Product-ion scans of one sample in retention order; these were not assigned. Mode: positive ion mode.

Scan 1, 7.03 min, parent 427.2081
MAJOR [> 30 %] | 427.210
MINOR [≤ 10 %] | 142.936, 178.014, 216.993, 235.239, 297.245, 317.214, 336.345, 337.942, 358.237, 362.244, 365.194, 368.690, 400.493, 424.290, 424.497, 424.768, 425.213

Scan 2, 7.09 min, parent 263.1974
MAJOR [> 30 %] | 261.109, 263.199
MODERATE [10–30 %] | 261.133
MINOR [≤ 10 %] | 203.172

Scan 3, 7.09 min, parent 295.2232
MAJOR [> 30 %] | 295.227
MODERATE [10–30 %] | 147.121, 191.181, 241.818, 251.200, 293.212
MINOR [≤ 10 %] | 107.084, 120.153, 142.107, 170.885, 214.261, 219.213, 226.800, 229.117, 253.205, 254.086, 279.164, 293.166

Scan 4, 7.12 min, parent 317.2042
MAJOR [> 30 %] | 317.205
MODERATE [10–30 %] | 98.957, 134.028, 225.222, 233.847, 243.737, 257.185, 273.168, 273.306, 297.170
MINOR [≤ 10 %] | 171.881, 173.046, 228.241, 236.894

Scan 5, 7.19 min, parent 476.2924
MAJOR [> 30 %] | 362.260, 409.153, 473.236, 474.234, 476.289
MODERATE [10–30 %] | 144.939, 155.096, 207.103, 219.127, 221.135, 224.129, 251.189, 267.211, 307.821, 362.755, 405.299, 417.282, 473.323

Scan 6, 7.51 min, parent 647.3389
MAJOR [> 30 %] | 243.222, 244.228, 457.344, 458.337, 460.297, 461.324, 508.916, 511.280, 513.668, 519.303, 519.685, 568.710, 583.779, 583.928, 584.219, 585.264, 590.217, 590.641

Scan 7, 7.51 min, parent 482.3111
MAJOR [> 30 %] | 225.221, 243.231, 261.247
MODERATE [10–30 %] | 95.083, 103.081, 137.128, 143.148, 145.117, 148.127, 163.152, 165.158, 184.931, 208.207, 226.216, 288.158, 299.198, 310.231, 344.309

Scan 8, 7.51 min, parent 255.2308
MAJOR [> 30 %] | 106.924, 109.102, 111.115, 121.098, 125.134, 135.119, 137.028, 143.103, 153.124, 167.139, 171.138, 199.173, 207.171, 207.200, 214.118, 219.209, 220.231, 237.226

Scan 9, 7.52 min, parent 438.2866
MAJOR [> 30 %] | 151.150, 197.155, 211.022, 221.188, 261.248, 281.183, 296.162, 301.191, 322.161, 324.247, 356.683, 357.183, 357.251, 368.300, 376.157, 421.264, 423.350, 435.346

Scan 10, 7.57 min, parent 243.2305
MAJOR [> 30 %] | 243.232
MODERATE [10–30 %] | 103.073, 129.989, 145.126, 146.108, 163.146, 169.209, 181.159, 187.162, 206.204
MINOR [≤ 10 %] | 143.889, 191.162

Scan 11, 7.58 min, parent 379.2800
MAJOR [> 30 %] | 377.323, 379.281
MODERATE [10–30 %] | 119.084, 136.853, 191.140, 252.075, 261.979, 304.026, 329.250, 331.215, 376.318
MINOR [≤ 10 %] | 178.009, 235.258, 333.170, 337.204, 338.213, 339.154, 354.180

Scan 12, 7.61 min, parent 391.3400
MAJOR [> 30 %] | 133.084, 150.027, 153.018, 177.110, 178.112, 195.124, 197.219, 204.015, 226.240, 241.258, 321.242, 323.935, 325.215, 345.222, 378.259, 389.108, 389.218, 389.269

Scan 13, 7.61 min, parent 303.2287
MAJOR [> 30 %] | 303.233
MODERATE [10–30 %] | 149.825, 243.858, 261.303, 285.172, 286.275, 296.066, 301.201
MINOR [≤ 10 %] | 193.190, 237.145, 300.932, 301.135, 301.225, 301.322

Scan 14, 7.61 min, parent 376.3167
MAJOR [> 30 %] | 376.318
MODERATE [10–30 %] | 263.192, 279.221, 330.010, 332.128, 333.228, 338.275, 346.854, 357.303, 373.886, 374.288
MINOR [≤ 10 %] | 147.082, 191.019, 282.908, 336.269, 338.202, 355.905

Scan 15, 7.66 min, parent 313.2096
MAJOR [> 30 %] | 313.210
MODERATE [10–30 %] | 94.071, 115.073, 119.089, 139.107, 144.097, 153.158, 163.055, 169.125, 179.150, 196.175, 219.207, 233.228, 235.203, 249.227, 267.234, 268.238, 311.206

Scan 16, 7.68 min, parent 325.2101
MAJOR [> 30 %] | 325.211
MODERATE [10–30 %] | 279.230
MINOR [≤ 10 %] | 94.893, 109.106, 119.088, 136.065, 159.114, 165.125, 170.069, 263.224, 273.063, 280.235, 281.256, 282.259, 289.250, 320.926, 323.172, 323.234

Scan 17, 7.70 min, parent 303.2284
MAJOR [> 30 %] | 194.123, 300.963, 301.129, 301.210, 303.225
MODERATE [10–30 %] | 141.929, 283.280, 301.294
MINOR [≤ 10 %] | 209.835

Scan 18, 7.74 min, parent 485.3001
MAJOR [> 30 %] | 485.301
MINOR [≤ 10 %] | 122.028, 210.118, 218.085, 287.128, 390.099, 417.218, 423.215, 428.653, 431.105, 436.868, 466.030, 475.374, 482.364, 482.652, 482.783, 483.298, 483.347

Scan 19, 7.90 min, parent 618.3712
MAJOR [> 30 %] | 584.380, 584.883, 585.384
MODERATE [10–30 %] | 183.104, 189.090, 279.150, 294.131, 394.826, 428.361, 480.273, 505.295, 548.350, 585.025, 585.878, 592.002, 614.852, 615.395, 616.592

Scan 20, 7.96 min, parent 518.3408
MAJOR [> 30 %] | 518.340
MINOR [≤ 10 %] | 77.033, 123.035, 135.111, 154.964, 192.861, 234.069, 344.246, 375.242, 378.747, 388.956, 424.092, 441.305, 507.355, 515.302, 515.386, 516.368, 516.835

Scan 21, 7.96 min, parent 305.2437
MAJOR [> 30 %] | 305.247
MODERATE [10–30 %] | 127.162, 131.090, 178.166, 183.920, 201.157, 226.198
MINOR [≤ 10 %] | 92.976, 215.174, 261.181, 276.186, 289.250, 303.135, 303.184

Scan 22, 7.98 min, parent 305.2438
MAJOR [> 30 %] | 305.245
MODERATE [10–30 %] | 126.033, 141.984, 201.866, 215.136, 302.730, 303.090
MINOR [≤ 10 %] | 302.045

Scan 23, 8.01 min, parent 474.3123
MAJOR [> 30 %] | 474.316
MINOR [≤ 10 %] | 104.977, 207.172, 277.133, 303.156, 313.320, 319.231, 354.282, 386.780, 455.372, 457.315, 463.841, 464.330, 467.066, 471.345, 471.412, 472.259, 472.367

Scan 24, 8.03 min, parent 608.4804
MAJOR [> 30 %] | 608.485
MODERATE [10–30 %] | 327.223, 606.394
MINOR [≤ 10 %] | 114.091, 145.018, 298.162, 315.233, 323.219, 328.226, 355.323, 422.908, 467.547, 573.462, 589.389, 605.063, 605.400, 605.447, 605.726

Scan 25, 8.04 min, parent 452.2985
MAJOR [> 30 %] | 452.298
MODERATE [10–30 %] | 177.988, 309.261, 315.221, 328.219, 329.175, 351.268, 356.322, 375.354, 377.343, 381.292, 383.214, 386.224, 387.211, 413.276, 415.350, 449.217
MINOR [≤ 10 %] | 450.272

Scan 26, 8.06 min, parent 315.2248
MAJOR [> 30 %] | 315.228
MODERATE [10–30 %] | 109.100, 119.071, 150.989, 208.802, 271.257, 272.265, 273.260, 313.186
MINOR [≤ 10 %] | 191.178, 195.100, 202.177, 236.248, 249.076, 272.300, 277.221, 312.827, 313.215

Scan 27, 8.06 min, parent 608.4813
MAJOR [> 30 %] | 608.486
MODERATE [10–30 %] | 278.208, 315.230, 399.284, 605.425, 605.721, 606.902
MINOR [≤ 10 %] | 301.249, 316.226, 327.228, 328.237, 345.237, 351.306, 353.300, 359.160, 561.029, 589.766, 605.386

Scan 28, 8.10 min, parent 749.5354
MAJOR [> 30 %] | 749.536
MINOR [≤ 10 %] | 134.997, 261.806, 284.065, 350.199, 362.920, 423.326, 451.207, 660.781, 682.714, 683.422, 712.991, 735.691, 745.951, 746.598, 747.207, 747.784, 747.838

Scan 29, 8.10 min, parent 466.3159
MAJOR [> 30 %] | 466.317
MINOR [≤ 10 %] | 144.947, 211.126, 214.159, 223.162, 233.187, 256.962, 290.233, 327.222, 337.943, 365.195, 423.334, 427.316, 436.270, 437.176, 441.326, 464.236, 464.311

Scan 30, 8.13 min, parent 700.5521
MAJOR [> 30 %] | 134.090, 158.945, 163.081, 243.120, 290.060, 315.244, 349.257, 370.405, 439.330, 629.362, 637.387, 643.440, 656.088, 662.629, 685.655, 698.483, 698.535, 698.741

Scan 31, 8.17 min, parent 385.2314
MAJOR [> 30 %] | 385.231
MODERATE [10–30 %] | 327.232
MINOR [≤ 10 %] | 109.102, 111.117, 159.120, 199.147, 242.236, 287.115, 315.148, 324.322, 337.051, 341.240, 345.211, 357.029, 359.821, 368.330, 368.382, 383.271

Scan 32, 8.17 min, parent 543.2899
MAJOR [> 30 %] | 543.293
MODERATE [10–30 %] | 142.939, 540.335, 540.992
MINOR [≤ 10 %] | 226.955, 291.186, 307.158, 341.115, 371.313, 379.317, 395.321, 423.109, 423.346, 424.342, 456.685, 539.843, 541.386, 541.502

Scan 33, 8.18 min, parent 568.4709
MAJOR [> 30 %] | 93.062, 148.117, 158.984, 173.136, 223.138, 226.955, 288.182, 327.201, 362.933, 386.225, 430.909, 493.363, 550.902, 551.458, 552.451, 553.458, 565.460, 566.350

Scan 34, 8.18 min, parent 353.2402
MAJOR [> 30 %] | 353.238
MODERATE [10–30 %] | 117.073, 165.092, 179.012, 256.321, 266.265, 273.254, 288.925, 295.283, 313.294, 314.283, 323.742, 331.293, 332.314, 350.268, 350.996, 351.224, 351.278

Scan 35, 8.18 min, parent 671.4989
MAJOR [> 30 %] | 347.256, 348.258
MODERATE [10–30 %] | 226.954, 271.103, 283.250, 337.281, 347.126, 348.770, 349.269, 350.285, 606.031, 627.028, 653.394, 660.188, 668.459, 668.949, 669.409, 669.790

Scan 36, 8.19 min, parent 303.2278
MAJOR [> 30 %] | 303.230
MODERATE [10–30 %] | 121.102, 222.039, 259.210, 283.230, 301.205

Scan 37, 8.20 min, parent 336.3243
MAJOR [> 30 %] | 110.104, 114.091, 117.841, 182.159, 253.237, 303.270, 318.311, 319.297, 320.969, 332.724, 333.763, 334.305, 336.329
MODERATE [10–30 %] | 273.264

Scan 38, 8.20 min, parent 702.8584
MAJOR [> 30 %] | 158.963, 174.032, 226.951, 362.926, 378.287, 385.237, 430.915, 498.905, 548.359, 566.902, 592.302, 597.282, 597.715, 634.850, 634.921, 670.934, 670.970, 700.972

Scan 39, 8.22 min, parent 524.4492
MAJOR [> 30 %] | 121.106, 133.082, 179.070, 184.893, 225.262, 281.240, 283.182, 321.853, 388.163, 412.277, 441.364, 442.351, 455.227, 498.601, 507.426, 521.378, 522.392, 524.453

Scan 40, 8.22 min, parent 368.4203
MAJOR [> 30 %] | 368.425
MODERATE [10–30 %] | 187.152, 200.128, 286.930, 299.993, 300.973, 301.214, 306.126, 307.269, 329.247, 366.404
MINOR [≤ 10 %] | 182.170, 182.189, 344.050

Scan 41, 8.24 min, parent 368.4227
MAJOR [> 30 %] | 368.425
MINOR [≤ 10 %] | 134.021, 186.037, 213.150, 230.036, 242.195, 252.872, 260.117, 272.182, 279.214, 301.214, 308.232, 315.971, 320.829, 333.366, 349.822, 350.653

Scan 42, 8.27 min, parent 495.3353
MAJOR [> 30 %] | 495.338
MINOR [≤ 10 %] | 92.129, 159.074, 226.950, 231.209, 264.168, 265.317, 293.302, 362.707, 362.927, 381.308, 387.132, 423.284, 423.915, 429.316, 459.299, 487.895, 493.158

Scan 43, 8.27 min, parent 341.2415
MAJOR [> 30 %] | 341.240
MODERATE [10–30 %] | 137.131, 163.078, 273.178, 295.251, 314.268, 323.326, 338.367
MINOR [≤ 10 %] | 235.261

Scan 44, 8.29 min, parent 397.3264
MAJOR [> 30 %] | 397.329
MODERATE [10–30 %] | 327.236, 329.237
MINOR [≤ 10 %] | 158.966, 211.940, 282.818, 298.211, 307.273, 320.231, 330.249, 381.328, 395.673

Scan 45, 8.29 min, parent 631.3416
MAJOR [> 30 %] | 631.346
MODERATE [10–30 %] | 158.964, 240.085, 374.256, 430.914, 498.896, 511.398, 527.383, 551.367, 551.443, 589.912, 610.581, 613.989, 628.416, 629.402
MINOR [≤ 10 %] | 523.995, 600.897, 629.087

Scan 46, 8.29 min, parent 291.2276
MAJOR [> 30 %] | 106.084, 226.956, 288.286, 291.229

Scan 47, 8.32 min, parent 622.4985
MAJOR [> 30 %] | 622.500
MODERATE [10–30 %] | 291.217, 298.324
MINOR [≤ 10 %] | 124.126, 226.956, 256.223, 362.916, 437.767, 442.280, 468.409, 485.880, 562.128, 573.276, 615.642, 619.392, 619.639, 620.380, 620.461

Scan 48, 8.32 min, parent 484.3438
MAJOR [> 30 %] | 116.136, 185.137, 214.155, 234.965, 347.285, 403.259, 415.281, 481.259, 481.369, 481.764, 482.257, 482.552
MODERATE [10–30 %] | 173.151, 231.194, 288.919, 289.226, 368.121, 463.374

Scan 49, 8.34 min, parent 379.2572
MAJOR [> 30 %] | 379.255
MODERATE [10–30 %] | 104.918, 134.863, 180.115, 238.975, 309.212, 311.108, 377.179, 377.304
MINOR [≤ 10 %] | 190.936, 264.737, 278.287, 291.189, 306.133, 331.251, 360.860, 376.265

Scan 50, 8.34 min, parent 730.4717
MAJOR [> 30 %] | 509.315, 727.507, 728.005, 728.504, 730.473
MODERATE [10–30 %] | 216.932, 241.023, 254.146, 566.886, 608.654, 624.811, 667.803, 680.665, 725.689, 726.557, 727.035, 727.132, 728.227

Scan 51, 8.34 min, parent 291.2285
MAJOR [> 30 %] | 158.965, 291.227
MODERATE [10–30 %] | 226.951, 248.103, 269.072, 289.125

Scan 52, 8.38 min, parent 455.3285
MAJOR [> 30 %] | 168.183, 312.278, 317.895, 371.186, 407.353, 412.248, 413.279, 452.687, 452.767, 453.276, 453.305
MODERATE [10–30 %] | 297.082

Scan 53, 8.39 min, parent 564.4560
MAJOR [> 30 %] | 158.966, 226.953, 276.113, 294.945, 295.009, 311.252, 351.154, 362.928, 362.991, 363.944, 430.916, 465.308, 498.899, 521.606, 562.358, 562.406, 564.456
MODERATE [10–30 %] | 324.286

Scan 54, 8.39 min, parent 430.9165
MAJOR [> 30 %] | 158.961, 209.095, 226.952, 229.099, 369.348, 429.267
MODERATE [10–30 %] | 226.989, 378.968, 384.341, 389.277, 391.066, 393.324, 398.329, 415.272, 429.327

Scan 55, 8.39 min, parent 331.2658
MAJOR [> 30 %] | 329.247
MODERATE [10–30 %] | 93.076, 124.121, 130.073, 135.080, 183.114, 194.908, 195.100, 197.784, 215.179, 219.867, 247.239, 251.198, 258.861, 272.875, 313.285
MINOR [≤ 10 %] | 124.072

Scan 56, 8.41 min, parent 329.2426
MAJOR [> 30 %] | 329.242
MODERATE [10–30 %] | 91.053, 110.104, 134.014, 187.125, 227.133, 257.962, 285.284, 286.276, 289.145, 306.778, 312.328
MINOR [≤ 10 %] | 127.160, 286.080, 287.290, 309.251, 321.975, 327.228

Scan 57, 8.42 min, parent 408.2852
MAJOR [> 30 %] | 123.079, 250.164, 324.265, 347.927, 349.183, 350.877, 376.415, 405.299, 405.339, 406.153, 406.272, 406.287, 406.304, 406.317, 406.339

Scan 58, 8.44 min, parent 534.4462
MAJOR [> 30 %] | 465.215, 534.449
MODERATE [10–30 %] | 219.213, 243.144, 249.117, 256.239, 261.143, 279.225, 329.255, 363.413, 379.127, 397.215, 435.164, 490.300, 520.112, 530.508, 531.324, 532.517

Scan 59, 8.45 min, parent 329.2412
MAJOR [> 30 %] | 329.244
MINOR [≤ 10 %] | 107.088, 149.146, 150.183, 225.992, 255.964, 260.162, 267.269, 282.169, 286.291, 288.225, 293.166, 298.857, 312.331, 327.225, 327.315, 327.365

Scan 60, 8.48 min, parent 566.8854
MAJOR [> 30 %] | 226.951, 362.926
MODERATE [10–30 %] | 133.080, 227.280, 241.128, 250.035, 285.962, 294.937, 295.231, 390.142, 430.909, 431.907, 489.308, 527.280, 530.512, 532.342, 560.373, 564.397

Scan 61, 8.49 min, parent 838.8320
MAJOR [> 30 %] | 90.977, 226.953, 235.099, 429.688, 430.893, 430.924, 430.956, 445.403, 492.200, 566.891, 634.869, 702.843, 708.358, 770.849, 792.505, 835.608
MODERATE [10–30 %] | 503.891, 564.281

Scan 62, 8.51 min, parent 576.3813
MAJOR [> 30 %] | 576.382
MODERATE [10–30 %] | 565.900, 566.383, 573.381, 573.472, 573.715, 574.408
MINOR [≤ 10 %] | 310.831, 396.330, 444.875, 506.432, 509.320, 529.312, 556.447, 570.402, 573.429, 573.939, 574.344

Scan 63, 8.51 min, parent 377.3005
MAJOR [> 30 %] | 377.302
MODERATE [10–30 %] | 158.969, 223.022, 242.924, 304.214, 318.172, 375.208
MINOR [≤ 10 %] | 90.974, 90.987, 375.250

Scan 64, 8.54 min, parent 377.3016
MAJOR [> 30 %] | 377.303
MODERATE [10–30 %] | 375.288, 375.335
MINOR [≤ 10 %] | 147.996, 158.956, 186.042, 199.065, 220.916, 238.908, 278.018, 290.704, 307.116, 315.933, 331.215, 374.895, 375.759

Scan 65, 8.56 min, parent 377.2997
MAJOR [> 30 %] | 377.300
MODERATE [10–30 %] | 207.140, 215.176, 234.200, 244.303, 286.242, 303.783, 307.157, 309.989, 315.112, 317.197, 375.169, 375.288, 375.325
MINOR [≤ 10 %] | 371.895, 372.195

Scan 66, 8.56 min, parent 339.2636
MAJOR [> 30 %] | 133.988, 135.006, 135.087, 163.146, 194.206, 233.065, 276.279, 301.222, 321.316, 337.103, 339.265

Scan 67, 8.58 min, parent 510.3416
MAJOR [> 30 %] | 510.342
MODERATE [10–30 %] | 135.046, 137.135, 180.091, 262.250, 298.224, 311.245, 342.171, 349.268, 441.276, 448.332, 468.288, 468.353, 480.359, 485.345, 499.848, 507.323, 508.377

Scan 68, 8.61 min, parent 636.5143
MAJOR [> 30 %] | 158.967, 213.182, 226.947, 226.970, 294.936, 362.924, 430.917, 603.911, 614.038, 636.508
MODERATE [10–30 %] | 106.032, 181.974, 281.164, 283.246, 301.056, 383.215, 431.907, 634.871

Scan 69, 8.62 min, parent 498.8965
MAJOR [> 30 %] | 226.952, 362.919, 466.327
MODERATE [10–30 %] | 158.967, 295.923, 307.936, 320.876, 360.335, 363.933, 399.292, 430.905, 430.928, 466.840, 495.859, 496.320, 496.830, 497.356, 497.383

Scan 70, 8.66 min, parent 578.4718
MAJOR [> 30 %] | 578.468
MODERATE [10–30 %] | 168.062, 226.952, 266.090, 303.905, 305.235, 380.008, 430.184, 444.132, 498.913, 514.896, 539.392, 555.790, 574.841, 575.370, 575.709, 576.364, 576.579

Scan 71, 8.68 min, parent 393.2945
MAJOR [> 30 %] | 149.025, 157.108
MODERATE [10–30 %] | 95.087, 113.140, 128.064, 158.962, 159.117, 175.116, 179.179, 224.991, 234.981, 241.196, 249.152, 275.274, 290.297, 329.244, 363.185, 391.331

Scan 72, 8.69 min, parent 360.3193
MAJOR [> 30 %] | 158.963, 226.953, 341.306, 360.324
MODERATE [10–30 %] | 267.296, 314.202, 323.262, 357.270, 358.286
MINOR [≤ 10 %] | 101.921, 293.214

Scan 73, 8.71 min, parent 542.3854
MAJOR [> 30 %] | 115.109, 185.133, 200.878, 214.158, 231.203, 233.166, 243.182, 264.178, 271.267, 319.313, 329.190, 338.968, 369.264, 463.383, 485.341, 493.212, 498.188, 539.817

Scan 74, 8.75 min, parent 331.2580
MAJOR [> 30 %] | 115.036, 265.960, 329.193, 331.261
MODERATE [10–30 %] | 127.863
MINOR [≤ 10 %] | 263.133

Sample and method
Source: Homo sapiens
Instrument: maXis
Study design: Skin swab samples were collected from 17 facial spots of one volunteer every day for 10 days to map the skin surface chemistry over time. Beauty products used by the subject were also analysed to relate skin molecules to product exposure.
Preparation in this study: Skin swabs extracted in 50% ethanol, analysed by LC-MS/MS on a Bruker maXis qTOF.
Time: day 1
Material: facial skin swab
Data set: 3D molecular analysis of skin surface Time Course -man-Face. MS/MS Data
